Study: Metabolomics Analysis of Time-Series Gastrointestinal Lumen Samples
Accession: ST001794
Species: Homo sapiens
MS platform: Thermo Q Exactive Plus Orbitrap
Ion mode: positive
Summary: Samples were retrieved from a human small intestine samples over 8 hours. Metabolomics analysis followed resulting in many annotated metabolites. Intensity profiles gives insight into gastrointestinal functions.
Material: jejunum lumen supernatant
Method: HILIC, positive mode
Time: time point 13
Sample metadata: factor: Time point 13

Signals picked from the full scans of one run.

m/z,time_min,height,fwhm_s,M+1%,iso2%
255.108,9.40,2.4e6,3,10,-
429.210,9.40,1.7e6,3,16,-
102.128,9.40,1.5e6,2,-,-
505.261,9.40,8.7e5,2,-,-
553.218,9.40,7.8e5,3,25,-
658.354,9.40,5.4e5,3,38,-
437.188,9.40,4.8e5,3,-,-
329.680,9.40,4.1e5,2,-,-
620.253,9.41,9.8e5,2,28,-
163.072,9.41,9.5e5,3,-,-
400.233,9.41,8.4e5,3,47,-
650.263,9.41,7.9e5,2,-,-
227.103,9.41,5.2e5,5,-,-
579.226,9.41,4.4e5,2,-,-
262.104,9.41,3.0e6,3,9,-
253.086,9.41,9.6e5,3,-,-
122.097,9.41,7.8e5,28,-,-
295.097,9.42,1.6e6,2,-,-
503.752,9.42,1.5e6,2,57,-
429.726,9.42,1.2e6,2,31,-
403.256,9.42,1.2e6,3,21,-
310.177,9.42,1.1e6,5,18,-
428.214,9.42,8.0e5,3,-,-
422.178,9.42,6.3e5,7,-,-
420.189,9.42,5.9e5,3,25,-
187.072,9.42,5.1e5,5,-,-
113.108,9.43,2.5e6,4,-,-
127.039,9.43,2.3e6,4,-,-
305.146,9.43,2.2e6,5,13,-
88.076,9.43,2.0e6,3,-,-
389.168,9.43,1.1e6,4,20,-
79.021,9.43,4.8e5,20,-,-
356.194,9.43,4.3e5,3,-,-
641.234,9.43,4.3e5,4,-,-
97.029,9.44,1.7e6,3,-,-
145.050,9.44,1.1e6,3,-,-
505.177,9.44,7.3e5,3,-,-
285.138,9.44,6.9e5,3,29,-
312.168,9.44,5.1e5,4,-,-
69.034,9.44,4.2e5,3,-,-
